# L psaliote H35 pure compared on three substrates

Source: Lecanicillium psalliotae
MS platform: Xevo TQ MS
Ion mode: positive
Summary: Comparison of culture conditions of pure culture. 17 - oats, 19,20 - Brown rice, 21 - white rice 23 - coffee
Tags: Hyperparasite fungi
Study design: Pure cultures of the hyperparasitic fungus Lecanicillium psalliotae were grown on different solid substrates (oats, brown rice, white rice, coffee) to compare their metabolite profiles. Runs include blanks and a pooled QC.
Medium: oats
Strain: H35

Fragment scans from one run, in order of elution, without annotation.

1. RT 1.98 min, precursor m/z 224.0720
183.933 100
165.055 53
97.968 46
141.957 43
142.904 43
124.893 31
93.069 29
207.029 23
63.048 19
165.925 19
205.082 16
164.989 15
183.024 15
141.992 14
201.049 13
91.054 13
112.875 13
117.133 12
160.962 11
89.052 11
131.911 11
137.962 11

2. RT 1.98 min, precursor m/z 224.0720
183.934 100
141.958 71
165.054 67
142.905 64
141.009 58
207.033 56
97.968 53
93.072 48
165.925 48
183.922 43
141.999 40
121.069 40
205.094 35
124.895 28
77.043 28
183.026 26
84.049 25
185.988 21
88.071 21
178.965 21
145.919 20
160.920 20

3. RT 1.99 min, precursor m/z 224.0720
97.969 100
142.909 87
93.068 66
183.931 55
165.056 52
168.944 35
121.064 32
124.893 32
141.993 31
141.958 28
185.003 28
113.965 24
79.052 17
191.072 16
139.031 15
207.071 15
185.038 15
140.990 14
160.913 14
91.054 13
124.904 13
135.086 13

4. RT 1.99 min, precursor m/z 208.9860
191.034 100
138.967 18
171.027 17
192.041 12
163.036 12
193.966 12
128.028 10
170.011 6
166.958 6
143.055 6
172.025 6
126.949 5
170.035 5
186.108 5
183.933 4
187.126 4
170.990 4

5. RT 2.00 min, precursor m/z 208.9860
191.032 100
171.024 30
169.990 29
163.036 24
172.015 20
166.958 18
135.050 16
190.083 13
192.043 13
192.972 13
153.013 13
172.025 12
156.983 11
192.028 11
189.027 10
193.043 10
128.027 7
168.956 7
167.935 6
170.985 6
80.947 6
166.078 6

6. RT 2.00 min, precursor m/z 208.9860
191.035 100
191.023 24
128.030 12
169.008 11
171.021 9
163.040 8
167.001 8
192.040 7
194.959 6
166.957 5
153.058 4

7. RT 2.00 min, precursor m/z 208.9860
191.035 100
166.957 15
192.035 13
171.026 11
126.949 11
155.146 10
166.988 9
172.023 7
190.992 7
139.984 6
170.013 6
168.017 6
142.911 6
138.962 6
183.927 5
163.118 5
150.963 5
195.075 5
184.959 5
168.001 5
169.048 5
107.047 4

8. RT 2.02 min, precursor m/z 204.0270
116.991 100
145.003 83
160.055 78
166.960 64
164.976 52
188.052 52
158.043 50
148.051 38
165.015 37
163.002 33
106.995 32
120.908 32
169.009 32
107.900 26
159.046 25
162.992 25
165.055 24
188.013 23
167.034 22
191.046 22
186.075 21
186.041 20

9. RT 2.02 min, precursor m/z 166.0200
149.012 100
128.952 88
96.957 76
133.016 59
96.970 58
122.099 49
151.059 49
151.067 45
88.971 38
153.049 31
136.048 30
148.076 28
149.968 22
95.023 21
109.050 20
106.064 18
124.077 16
94.972 15
94.062 14
124.037 14
137.987 14
121.016 13

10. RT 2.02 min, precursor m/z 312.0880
180.088 100
162.076 14
153.078 10
120.075 7
280.961 7
181.092 7
163.061 6
249.127 5
271.010 4
120.086 4
276.198 4

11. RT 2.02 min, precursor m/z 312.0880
180.088 100
137.056 10
137.068 6
162.083 6
181.088 6
136.065 5
162.074 5
249.123 5
275.054 4
163.056 4

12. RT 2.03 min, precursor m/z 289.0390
186.057 100
275.055 46
191.030 14
224.054 13
247.057 13
236.066 13
256.064 12
187.060 12
246.079 12
269.998 12
231.077 12
183.048 11
204.949 11
264.070 11
168.052 11
230.904 10
152.050 9
243.082 9
243.021 9
264.059 8
245.048 8
161.921 8

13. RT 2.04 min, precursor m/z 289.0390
186.059 100
275.053 56
264.062 34
191.028 25
152.052 24
275.064 23
204.948 22
172.055 22
217.049 22
246.078 22
189.915 21
153.055 17
211.047 15
256.061 11
242.058 11
206.048 11
206.916 11
172.037 10
262.072 10
236.077 9
190.072 9
274.085 9

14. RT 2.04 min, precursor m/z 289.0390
186.058 100
275.062 31
246.085 28
275.045 13
264.061 13
256.069 12
74.007 11
249.053 11
272.070 11
152.059 10
236.070 10
179.931 9
243.089 9
147.043 9
190.054 9
189.918 9
274.073 8
234.015 8
264.084 7
133.923 7
251.991 7
191.036 7

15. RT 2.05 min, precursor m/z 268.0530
136.062 100
137.063 11
226.026 5
213.032 5
222.072 5

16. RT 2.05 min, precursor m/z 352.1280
220.118 100
315.030 21
188.091 19
317.023 16
221.122 15
211.017 15
254.879 15
335.034 15
272.980 12
311.045 10
276.002 9
292.013 9
241.946 8
192.000 8
212.038 8
295.006 8
254.858 8
316.004 8
85.063 8
164.870 7
319.138 7
267.008 7

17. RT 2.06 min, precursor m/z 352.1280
220.120 100
85.066 20
317.022 16
267.006 14
182.044 11
240.995 11
188.093 10
225.004 9
245.064 9
251.894 8
251.005 8
136.064 8
336.032 8
335.038 8
186.077 7
276.002 7
307.048 7
242.826 7
215.983 7
221.126 6
221.035 6
289.036 6

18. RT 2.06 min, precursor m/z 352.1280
220.120 100
221.123 17
233.917 10
138.043 9
335.031 9
296.031 8
85.065 7
220.995 6
136.062 5
164.871 5
317.023 5
314.941 5
312.046 4

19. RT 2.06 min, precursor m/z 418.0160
361.013 100
321.021 94
305.026 81
333.017 62
403.079 57
376.018 54
210.037 51
364.005 51
293.016 49
335.027 48
345.013 48
345.032 36
376.070 35
288.002 32
400.064 31
303.055 30
377.193 30
306.099 28
331.973 28
362.020 28
377.023 28
277.029 28

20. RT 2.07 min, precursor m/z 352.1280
220.120 100
85.065 11
221.124 10
317.026 9
335.036 9
136.063 8
225.960 7
181.025 6
296.025 5
311.040 5
188.092 5
232.977 5
276.004 4
318.027 4
180.082 4

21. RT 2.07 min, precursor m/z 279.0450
136.062 100
201.046 25

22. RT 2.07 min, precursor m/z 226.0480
183.931 100
142.909 71
145.063 58
141.994 53
185.039 53
168.953 51
191.068 43
142.897 38
124.896 34
210.028 31
165.927 30
173.059 29
184.032 27
208.095 27
185.004 26
172.111 24
144.913 22
168.028 21
209.040 21
188.008 20
207.031 20
186.003 19

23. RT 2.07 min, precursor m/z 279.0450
136.063 100
201.046 31

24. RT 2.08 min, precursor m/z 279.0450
136.062 100
201.045 28
202.048 6

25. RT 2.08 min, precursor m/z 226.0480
142.906 100
183.932 83
145.066 76
185.038 72
209.091 58
185.001 57
191.071 53
141.049 38
98.061 37
173.061 37
141.995 35
193.076 30
207.028 29
209.077 27
189.030 26
112.078 26
188.024 23
208.060 22
124.885 22
165.030 21
186.043 20
142.006 20

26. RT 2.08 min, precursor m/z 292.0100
264.065 100
275.059 79
218.053 36
236.081 35
204.948 33
209.964 29
276.061 28
237.072 22
275.042 22
69.063 21
179.029 20
247.104 19
191.071 18
247.063 18
263.054 17
249.260 16
165.054 16
125.943 16
174.783 16
160.953 15
154.941 15
207.030 15

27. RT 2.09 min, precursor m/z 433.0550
321.017 100
377.007 90
293.024 10
297.063 9
320.989 9
357.965 9
392.924 8
264.988 8
345.025 8
340.399 7
378.009 7
350.018 7
380.070 7
277.032 7
249.037 6
349.021 6
395.019 6
305.017 6
257.025 5
280.986 5
358.985 5
273.956 5

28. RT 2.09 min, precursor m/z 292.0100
275.052 100
264.062 39
247.064 30
204.952 18
246.055 15
212.994 15
277.031 11
274.044 11
189.924 10
210.004 10
190.050 8
229.060 8
219.068 8
136.065 8
195.014 7
180.086 7
191.040 7
276.057 7
207.030 7
180.041 7
191.028 6
236.028 6

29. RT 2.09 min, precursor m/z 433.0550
377.008 100
321.018 46
303.010 17
359.005 13
398.094 10
418.036 8
349.016 7
305.026 6
415.054 6
322.019 5
345.980 5
277.167 5
399.172 5
280.050 5
401.047 5
351.208 5
393.020 5
159.021 4
416.042 4
378.003 4
315.078 4
312.071 4

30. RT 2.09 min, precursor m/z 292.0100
275.052 100
191.035 61
276.066 45
207.027 37
236.071 29
264.067 25
161.920 25
217.034 24
247.055 23
208.033 22
152.048 21
250.105 20
168.997 20
160.959 19
206.977 17
190.061 16
229.059 16
218.066 15
251.966 15
219.029 14
273.066 14
189.910 14

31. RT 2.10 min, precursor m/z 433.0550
377.007 100
321.019 65
349.012 23
358.999 19
418.036 17
303.009 17
376.023 15
230.966 15
322.024 12
359.020 11
391.031 10
393.297 9
302.992 8
293.017 8
332.975 8
350.014 8
311.017 7
331.010 7
277.012 7
388.036 7
277.030 6
371.964 6

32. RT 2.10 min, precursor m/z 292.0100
275.054 100
264.062 53
247.066 40
276.059 31
245.049 28
180.041 26
219.065 23
191.036 23
207.031 20
233.902 18
265.057 16
277.118 16
152.047 16
161.918 15
275.073 13
246.064 13
251.929 12
274.058 12
250.111 12
208.999 11
164.048 10
211.953 10

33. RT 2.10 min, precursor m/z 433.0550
377.011 100
321.018 52
349.015 25
321.036 20
377.129 13
306.046 12
293.018 11
389.990 11
303.005 10
395.017 8
349.288 8
350.925 7
327.972 6
298.979 6
305.020 6
417.487 6
417.081 6
249.032 6
414.992 6
234.988 5
257.070 5
374.976 5

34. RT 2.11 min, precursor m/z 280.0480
201.047 100
136.063 58
202.046 14
266.103 9
249.247 7
193.141 6
103.050 5
172.864 5
209.017 5
182.083 5
165.053 5
241.886 5
195.021 4
240.995 4
91.054 4

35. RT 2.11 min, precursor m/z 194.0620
135.044 100
113.962 81
155.028 53
157.010 41
150.055 38
153.001 36
148.040 29
137.020 28
107.049 28
154.991 27
138.062 26
72.937 25
134.031 24
135.035 23
175.016 23
176.050 22
134.993 20
180.063 19
111.985 18
155.995 18
178.055 17
136.051 16

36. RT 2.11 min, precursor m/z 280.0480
201.047 100
136.062 66
202.049 23
213.890 14
182.080 12
123.045 9
239.046 6
165.049 6
180.058 6
239.017 6
173.052 5
264.174 5

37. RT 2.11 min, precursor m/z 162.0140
135.063 100
145.041 41
119.036 40
148.081 31
149.043 23
124.963 20
94.037 20
109.064 16
119.074 15
109.041 13
135.030 12
136.045 12
119.023 12
124.953 11
110.041 11
147.043 11
83.047 10
151.045 9
66.033 7
150.011 6
121.055 6
149.057 6

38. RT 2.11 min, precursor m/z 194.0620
106.993 100
157.010 83
135.040 77
155.024 64
156.027 58
176.020 57
135.051 54
178.044 42
113.961 41
176.035 41
114.947 40
153.017 38
172.998 37
154.992 34
157.040 34
138.963 33
158.039 33
132.061 32
110.027 32
180.069 30
176.147 25
111.981 25

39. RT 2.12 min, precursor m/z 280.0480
201.048 100
136.062 42
202.049 17
173.053 12
169.144 9
237.972 8
136.077 8
243.013 7

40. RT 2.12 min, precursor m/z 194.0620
135.043 100
180.064 44
136.048 33
155.028 26
83.017 26
154.990 21
113.966 19
114.999 19
157.000 18
150.032 17
72.936 17
157.011 17
180.075 17
157.041 16
153.012 14
155.984 13
176.032 13
175.044 12
127.031 12
138.035 11
114.945 11
155.970 10

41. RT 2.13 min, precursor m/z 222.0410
204.088 100
185.003 66
97.969 46
141.958 30
183.930 29
142.905 26
136.061 17
181.040 16
184.028 16
183.023 13
166.994 11
165.053 10
150.059 10
93.069 9
124.898 8
163.087 8
181.008 8
152.967 7
206.004 7
149.072 6
161.080 6
164.019 6

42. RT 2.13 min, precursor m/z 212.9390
170.984 100
171.021 77
131.931 61
152.975 43
175.019 38
116.109 36
172.054 31
134.928 31
172.994 25
155.011 24
111.979 23
148.042 23
190.079 23
199.020 23
173.020 21
180.062 21
191.010 20
129.017 19
153.014 18
111.965 17
90.905 16
132.037 16

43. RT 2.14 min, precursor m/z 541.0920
433.071 100
415.064 73
433.098 26
415.033 21
401.048 18
459.050 17
505.054 17
280.052 14
402.055 13
500.085 10
420.085 10
525.115 10
127.031 10
450.062 10
470.036 10
416.083 9
419.053 9
427.035 8
349.057 8
435.037 8
331.867 8
297.049 7

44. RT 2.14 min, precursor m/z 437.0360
257.062 100
321.016 66
377.005 56
225.034 39
243.047 33
377.020 30
285.045 25
396.271 23
253.027 22
311.159 19
378.011 17
329.046 16
351.000 16
358.992 16
301.059 15
349.021 15
266.129 14
375.055 13
257.047 13
359.042 12
343.115 12
271.041 11

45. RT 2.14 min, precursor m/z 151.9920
135.031 100
110.039 25
137.036 16
136.008 15
136.040 10
72.936 10
136.030 9
113.963 9
134.052 9
107.038 8
136.021 8
133.052 7
96.989 7
134.958 7
70.071 5

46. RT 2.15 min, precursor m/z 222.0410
185.003 100
97.969 73
183.933 62
204.089 43
142.906 40
141.964 25
141.955 23
166.992 19
140.966 18
183.025 17
124.895 17
203.014 16
137.072 15
119.049 14
206.086 13
152.980 13
136.061 13
141.015 11
170.986 11
149.069 11
191.084 10
151.981 10

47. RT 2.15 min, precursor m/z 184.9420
145.006 100
146.039 39
142.989 21
128.029 16
143.123 13
146.053 11
85.015 11
168.062 10
101.967 10
163.015 9
157.050 9
127.000 8
169.012 7
97.968 7
99.007 7
168.024 7
101.015 7
142.033 6
127.030 6
163.024 6
105.066 6
85.989 5

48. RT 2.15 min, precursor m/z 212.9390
170.997 100
152.978 92
154.989 77
173.000 60
170.983 56
173.010 48
131.928 44
171.021 43
174.037 37
145.006 30
155.020 27
198.976 25
173.036 24
116.106 23
199.050 23
152.969 22
196.003 19
172.018 18
183.939 18
128.028 16
139.073 16
188.055 15

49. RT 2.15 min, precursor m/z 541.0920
433.072 100
415.063 62
461.066 24
416.065 21
401.043 17
349.051 16
455.028 12
419.495 10
417.071 10
434.070 10
331.189 10
296.043 9
435.084 9
419.051 9
280.054 8
350.062 8
443.050 8
383.036 7
411.027 7
405.080 7
323.065 7
402.056 7

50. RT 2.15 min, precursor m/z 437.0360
257.060 100
225.032 50
321.021 44
377.010 32
301.055 28
285.053 23
253.029 21
243.044 21
269.020 20
419.038 13
227.047 13
277.029 12
231.007 12
258.067 12
287.034 11
159.022 11
329.047 10
349.014 10
283.039 10
226.034 10
378.014 9
271.038 9

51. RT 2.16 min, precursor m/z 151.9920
135.030 100
113.962 17
110.032 14
123.056 12
93.008 11
132.900 10
72.938 9
124.078 8
137.011 6
137.073 6
123.030 5
137.019 5
120.051 5
83.036 4

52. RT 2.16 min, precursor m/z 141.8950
102.014 100
102.070 15
60.986 12
100.956 7
127.061 6
88.032 4

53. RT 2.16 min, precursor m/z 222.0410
185.002 100
183.931 42
97.968 41
142.906 23
203.011 17
150.055 16
204.085 16
183.026 14
152.977 13
141.959 13
166.994 12
140.966 9
207.028 9
191.083 9
204.104 8
136.059 8
176.070 8
124.896 7
180.013 7
170.985 7
160.914 7
141.015 7

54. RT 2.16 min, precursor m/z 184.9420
145.007 100
143.026 27
146.104 21
99.001 17
97.970 13
163.021 8
87.004 7
98.058 7
146.037 7
166.049 7
114.995 6
127.982 6
98.019 6
144.047 6
142.986 5
143.931 5
140.025 5
116.963 5
142.044 5
88.980 5
124.899 5
161.044 4

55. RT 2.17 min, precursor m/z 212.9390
152.976 100
170.987 76
173.001 53
153.978 21
171.026 21
171.987 20
155.001 16
194.039 16
196.028 16
76.080 14
116.098 13
130.047 12
154.984 11
173.015 11
197.004 11
129.014 10
101.021 10
131.929 10
199.017 10
157.006 10
113.949 9
111.004 8

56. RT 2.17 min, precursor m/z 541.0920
433.071 100
415.059 51
434.070 15
401.049 14
416.057 14
402.060 9
478.086 8
459.050 8
523.077 7
445.041 7
127.036 7
359.044 6
335.038 6
497.114 6
263.953 6
505.071 5
406.844 5
405.067 5
434.092 5
375.079 5
377.032 5
505.021 5

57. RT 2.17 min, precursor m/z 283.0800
266.099 100
150.079 64
136.064 64
241.074 47
269.065 47
152.058 45
239.053 39
200.859 37
172.864 35
243.052 35
268.981 35
200.954 27
267.103 26
267.043 23
243.081 23
171.024 22
240.987 22
165.052 22
69.000 21
225.043 21
172.032 21
221.068 21

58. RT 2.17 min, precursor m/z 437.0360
257.060 100
243.045 40
225.032 31
285.054 25
301.048 21
329.050 18
253.028 15
321.016 14
258.064 12
159.033 12
271.037 12
287.038 10
226.026 10
227.048 10
203.013 10
377.022 9
269.020 8
377.002 8
255.008 7
401.090 6
347.058 6
133.040 5

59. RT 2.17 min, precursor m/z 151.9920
135.031 100
113.959 28
136.017 19
135.143 18
110.035 10
125.062 7
106.066 7
136.031 7
96.054 5
72.938 5
134.058 5
107.038 5
135.064 4
114.019 4

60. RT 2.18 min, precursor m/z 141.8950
102.014 100
60.986 19
103.016 10
120.023 10
100.957 5

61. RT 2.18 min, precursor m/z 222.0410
183.935 100
142.906 97
185.004 88
204.085 59
141.959 55
183.026 52
97.968 50
124.895 38
208.077 36
140.967 33
206.085 31
138.997 29
203.015 24
178.075 23
165.923 23
152.978 19
143.070 18
206.007 18
111.002 15
153.043 15
170.990 14
205.090 13

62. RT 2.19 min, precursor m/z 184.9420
145.009 100
101.020 16
126.997 14
146.038 10
145.996 9
146.008 7
143.927 7
171.002 7
87.002 6
143.032 6
98.971 5
163.018 4
112.964 4
117.014 4
164.047 4

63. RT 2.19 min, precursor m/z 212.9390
173.002 100
152.975 66
170.985 62
155.003 32
194.044 31
152.963 30
171.023 25
129.017 23
94.069 23
196.008 20
116.107 19
153.001 18
195.054 17
84.078 16
174.029 14
130.043 13
197.013 12
176.043 11
188.026 11
128.024 11
116.097 10
188.991 10
